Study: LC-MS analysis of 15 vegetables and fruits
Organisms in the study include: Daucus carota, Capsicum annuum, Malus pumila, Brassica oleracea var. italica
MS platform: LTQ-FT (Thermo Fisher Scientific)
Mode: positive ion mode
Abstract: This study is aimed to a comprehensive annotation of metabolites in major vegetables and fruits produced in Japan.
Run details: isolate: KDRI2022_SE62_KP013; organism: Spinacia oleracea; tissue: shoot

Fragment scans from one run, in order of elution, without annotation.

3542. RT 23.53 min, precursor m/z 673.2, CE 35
655.0 100
664.6 68
637.7 62
489.2 50
242.2 45
539.1 42
538.2 40
523.8 39
511.3 38
400.0 35
486.1 34
544.2 32
462.8 28
250.6 28
499.3 27
576.1 25
445.4 24
348.1 24
569.6 23
528.2 22
652.9 22
541.0 22
560.2 21
405.2 20
453.9 18
542.8 14
611.3 14
549.5 14
491.0 13
321.1 12

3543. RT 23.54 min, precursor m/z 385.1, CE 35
250.1 100
135.9 76
134.0 43
132.0 5
232.0 5
133.2 2
368.0 2
367.2 2
271.0 1

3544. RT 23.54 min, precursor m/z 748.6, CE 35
342.0 100
616.9 73
730.3 73
601.9 71
559.2 69
651.0 65
504.0 61
560.6 54
514.3 52
687.3 51
644.4 35
475.5 35
704.2 28
645.1 21
630.1 20
527.6 17
646.2 15
705.1 15
711.3 14
689.9 13
487.1 12

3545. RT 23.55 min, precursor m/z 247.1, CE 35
85.8 100
229.0 9
133.9 3
148.0 2

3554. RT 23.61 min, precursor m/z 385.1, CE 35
250.1 100
136.0 82
134.0 41
367.0 6
132.0 6
232.0 5
133.2 3
368.0 2
349.4 1

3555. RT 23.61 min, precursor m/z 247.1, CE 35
85.8 100
229.0 11
134.0 3
230.1 3
147.8 2
218.7 1

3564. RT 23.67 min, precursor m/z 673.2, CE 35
643.6 100
654.9 100
429.1 96
542.2 93
511.2 73
544.2 56
317.9 49
249.2 41
521.9 36
561.2 36
461.0 33
526.2 32
541.4 29
655.8 28
629.3 27
415.2 25
486.2 25
606.8 23
252.2 23
403.1 23
431.3 21
356.9 20
602.0 20
399.8 19
593.1 19
448.3 19
611.6 19
497.3 18
469.3 18
407.1 15
292.3 14
573.0 13
455.0 13
345.9 13
356.0 13
536.3 11

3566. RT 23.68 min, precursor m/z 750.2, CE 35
533.3 100
732.3 83
569.3 65
674.5 57
559.6 57
684.0 56
618.1 56
543.4 51
619.5 49
341.3 41
411.9 40
490.0 37
504.8 33
477.3 33
503.7 28
453.8 28
377.3 26
652.1 25
618.9 24
712.2 23
713.9 22
690.2 20
577.3 20
730.4 20
731.3 17
574.0 13
653.3 10

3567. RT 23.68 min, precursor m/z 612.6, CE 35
484.0 100
355.1 86
595.1 28
550.2 20
593.8 19
409.3 7
538.2 6
480.1 5
431.0 5
549.3 5
466.3 5
481.0 4
440.2 3
230.8 3
210.9 2
420.8 2
523.7 2
197.1 2
361.6 2
526.3 2
347.2 1
403.7 1
482.3 1
234.9 1
479.3 1
269.3 1
330.1 1
433.2 1
513.3 1

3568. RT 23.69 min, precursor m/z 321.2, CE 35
189.9 100
132.0 40
303.0 5
171.8 4
129.9 3
306.7 2
312.0 2
275.1 2
204.9 1
221.2 1

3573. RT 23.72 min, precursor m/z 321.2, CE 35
189.9 100
132.0 41
172.0 4
303.1 4
129.9 3
312.3 2
220.9 1
277.1 1
311.6 1

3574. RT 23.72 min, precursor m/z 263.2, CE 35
245.1 100
131.9 90
254.7 21
246.2 17
235.1 15
164.9 12
133.8 10
217.0 8
253.5 8
219.4 8
183.1 7
262.9 7
251.7 6
205.0 6
224.9 5
207.3 5
203.2 5
86.0 5
227.0 4
147.9 4
193.0 4
118.0 4
241.3 4
256.9 4
136.9 3
151.1 3
123.0 3
243.4 3
217.8 3
152.0 2
198.9 2
188.9 2
119.0 2
202.0 2
214.3 2
203.9 2

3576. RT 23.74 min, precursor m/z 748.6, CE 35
617.0 100
650.1 86
716.7 76
627.1 75
566.4 67
504.0 56
626.4 50
703.6 46
739.9 39
391.4 39
713.0 38
505.1 37
705.0 37
686.1 30
687.7 26
689.0 25
669.0 24
520.6 24
607.0 24
558.3 23
562.2 23
368.1 21
458.1 20
421.0 20
645.0 18
574.5 16
657.9 16
659.5 15
406.8 15
414.0 14
573.9 14
452.1 14
259.2 13
503.4 13
580.5 12
611.4 12

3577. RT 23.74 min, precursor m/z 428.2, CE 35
132.0 100
136.0 18
348.1 10
410.2 5
295.9 3
409.1 3
266.1 3
269.3 3
296.9 3
376.6 2
367.6 2
377.3 2
298.0 2
299.0 2
175.0 2
312.2 2
366.3 2
375.2 1
279.5 1
331.1 1
317.2 1
368.9 1
411.1 1
329.2 1

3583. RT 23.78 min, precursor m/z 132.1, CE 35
85.8 100

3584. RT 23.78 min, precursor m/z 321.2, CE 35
189.9 100
131.9 37
171.8 4
303.0 2
130.0 2

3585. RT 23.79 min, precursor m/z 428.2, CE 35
131.9 100
136.0 14
410.1 12
348.0 9
296.1 4
411.2 3
409.3 3
315.6 2
307.2 2
419.0 2
296.9 2
330.2 1
314.8 1
246.9 1
223.1 1
311.6 1
229.0 1
382.3 1

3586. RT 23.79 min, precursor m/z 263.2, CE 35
132.1 100
245.1 59
245.9 11
235.0 8
217.1 7
193.2 5
219.1 5
221.2 5
248.0 4
255.0 4
218.2 4
176.0 4
195.2 4
85.8 3
123.0 3
171.3 3
116.2 3
165.0 3
227.4 2
128.8 2
247.2 2
203.0 2
160.1 2
118.9 2
259.2 2
94.9 2
134.1 2
185.0 2
189.0 2
180.0 2
205.1 2
226.6 2
146.9 2
190.9 2
207.1 1
220.2 1

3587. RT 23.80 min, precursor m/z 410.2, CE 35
131.9 100
281.1 4
391.9 3
279.0 3
278.3 3
259.1 1
395.7 1

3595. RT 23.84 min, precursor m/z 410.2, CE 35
132.0 100
278.8 6
392.1 2
281.0 2
277.7 2
283.4 1

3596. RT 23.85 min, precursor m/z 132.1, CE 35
85.8 100

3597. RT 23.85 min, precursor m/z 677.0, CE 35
658.5 100
548.3 71
515.3 68
583.3 52
640.1 51
660.2 45
554.0 41
547.5 36
553.1 35
659.4 34
572.2 30
611.5 27
372.3 25
667.3 25
529.2 22
540.4 20
633.1 20
569.0 20
385.9 19
487.3 18
545.4 18
650.4 17
544.8 15
514.1 15
552.4 14
656.3 14
347.3 13
641.1 13
585.5 12
444.4 12
623.4 11
573.0 11
315.1 11
525.2 10
531.4 10
588.4 10

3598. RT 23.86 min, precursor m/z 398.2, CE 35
132.0 100
354.0 2
251.2 2
150.0 2
380.4 2
379.7 1
213.1 1
362.2 1

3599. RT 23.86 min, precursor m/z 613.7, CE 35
484.1 100
355.1 76
595.1 32
485.2 9
596.3 6
356.1 5
466.2 4
409.2 3
481.8 3
551.1 3
538.0 2
467.5 2
555.0 2
234.1 1
515.2 1
369.3 1
314.1 1
532.7 1
549.3 1
519.9 1
545.9 1
577.6 1

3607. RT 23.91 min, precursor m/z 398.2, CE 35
132.0 100
380.3 2
251.2 2
150.0 2
267.2 1

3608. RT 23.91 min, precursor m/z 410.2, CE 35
132.0 100
278.4 5
370.2 3
335.8 3
279.1 3
281.1 2
364.2 2
391.5 1
360.9 1

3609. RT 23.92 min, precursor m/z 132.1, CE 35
85.9 100

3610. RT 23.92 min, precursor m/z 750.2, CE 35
619.0 100
635.9 57
740.5 48
621.2 41
618.3 34
404.5 32
662.0 29
588.0 28
706.2 27
678.2 24
507.3 23
569.2 23
732.4 23
576.0 20
375.1 18
659.6 17
683.9 16
642.2 13
585.5 12
574.2 12
518.1 10
408.9 9
520.0 8
471.0 7
462.9 6
704.3 6
630.0 5

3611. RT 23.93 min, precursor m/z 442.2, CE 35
132.0 100
424.3 35
425.3 32
367.9 20
310.9 16
159.2 14
213.0 13
433.4 11
327.1 11
194.9 10
407.3 8
280.0 7
329.0 7
417.8 6
400.2 6
432.7 6
369.0 6
355.5 5
145.0 5
324.0 4
345.2 4
268.6 4
309.1 3
230.0 3
313.0 3
362.6 3
240.0 3
335.4 2
342.0 2
226.1 2
363.4 2
269.8 2
306.2 2
332.2 2
340.2 2
422.1 2

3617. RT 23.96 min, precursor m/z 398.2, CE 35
131.9 100
251.1 2
150.1 1
380.2 1
379.5 1

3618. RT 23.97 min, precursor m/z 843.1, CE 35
824.9 100
486.1 38
648.3 35
582.0 27
666.6 25
572.2 16
644.3 15
719.8 12
661.8 12
348.9 12
777.1 9
753.5 9
480.4 7

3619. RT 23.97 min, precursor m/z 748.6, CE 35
730.3 100
617.1 93
601.1 55
715.2 52
465.4 30
404.5 29
510.3 27
419.6 26
729.4 23
520.4 19
602.7 18
634.1 18
566.5 17
481.7 16
614.9 16
503.2 15
245.1 14
524.8 13
431.3 13
580.3 12
373.4 12
739.2 12
576.6 11
644.5 9
589.3 8
378.3 8
686.9 7
626.8 7
385.9 7

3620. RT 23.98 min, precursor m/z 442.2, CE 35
132.0 100
424.1 30
433.6 19
313.0 17
311.1 16
310.4 15
299.2 14
327.4 13
286.2 12
324.3 12
425.0 10
345.1 8
280.0 8
367.7 7
362.3 7
213.1 7
375.2 6
231.3 6
396.5 6
406.2 6
200.0 5
296.1 4
398.0 4
387.1 4
149.0 4
380.8 4
341.8 4
364.2 3
212.1 3
131.1 3
211.2 3
146.8 3
398.9 3
269.8 3
264.8 3
395.7 2

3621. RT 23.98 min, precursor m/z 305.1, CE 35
286.9 100
132.0 46
263.9 24
174.1 13
261.2 13
259.3 13
155.9 9
277.3 9
245.1 8
295.9 6
243.0 6
269.2 5
275.5 5
143.1 5
205.0 4
171.1 4
216.0 3
246.8 3
147.1 3
217.0 3
258.2 3
261.9 3
185.3 2
287.5 2
175.0 2
202.8 2
201.1 2
274.0 2
137.1 2
238.8 2
190.1 2
256.1 2
215.1 2
173.1 2
146.3 2
163.2 2

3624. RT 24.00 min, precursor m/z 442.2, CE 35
132.0 100
324.0 41
313.1 30
425.2 26
195.0 24
424.2 17
311.2 17
230.2 16
212.1 15
433.1 14
296.2 14
213.0 13
255.9 7
412.3 6
271.4 5
370.1 5
367.9 4
225.2 4
408.5 4
421.9 4
362.0 4
380.0 3
397.3 3
215.3 3
328.3 3
367.0 3
222.8 3
133.0 3
189.0 2
326.8 2
149.0 1
398.0 1

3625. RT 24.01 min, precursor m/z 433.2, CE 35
415.2 100
195.1 63
358.2 45
340.2 29
296.1 9
221.0 8
301.0 6
167.1 4
178.0 4
193.0 3
149.9 2
423.9 2
397.1 2
302.2 1
315.3 1

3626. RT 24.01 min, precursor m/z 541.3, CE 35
523.3 100
483.5 35
410.2 33
532.1 29
464.4 24
522.3 21
465.1 21
412.2 20
524.3 16
505.4 16
411.2 14
496.8 10
352.2 10
442.8 9
277.7 8
461.4 8
320.2 8
253.1 7
458.0 7
463.1 6
513.1 6
341.2 6
230.3 6
284.3 6
315.4 6
297.0 5
210.3 5
426.3 4
408.2 4
447.8 3
497.5 3
338.1 3
325.2 3
424.2 3
365.2 3
413.2 3

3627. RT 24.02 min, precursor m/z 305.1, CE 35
287.1 100
131.9 40
263.8 25
286.4 24
205.0 16
295.9 10
259.2 10
245.2 7
269.3 7
173.9 4
246.1 4
203.8 4
288.0 4
243.6 4
290.2 3
299.2 3
136.0 3
145.9 3
242.7 3
261.3 3
114.1 3
297.3 3
175.2 3
284.5 3
191.0 2
133.0 2
144.2 2
266.3 2
276.1 2
190.0 2
277.1 2
238.8 2
185.0 2
235.2 2
118.0 2
187.1 2

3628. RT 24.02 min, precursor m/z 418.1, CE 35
374.2 100
400.1 65
356.2 38
332.2 30
170.0 23
152.0 12
338.2 9
372.2 6
133.9 4
287.2 3
136.0 3
382.3 2
305.2 2
242.0 2
270.2 2
314.2 2
288.2 1
260.2 1
304.4 1

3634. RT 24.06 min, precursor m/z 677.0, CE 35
658.2 100
548.1 33
546.0 31
659.3 29
584.3 27
346.2 25
621.9 23
432.4 23
420.5 19
545.3 18
604.2 18
561.0 18
544.3 17
572.2 15
561.9 12
503.3 12
478.3 11
360.7 11
536.3 10
434.1 10
453.0 10
389.3 9
552.9 9
623.3 9
539.2 8
396.3 7
500.9 6
474.6 6
574.0 6
381.2 6
495.3 5
640.4 5
633.5 4
245.1 4
495.9 3
578.4 2
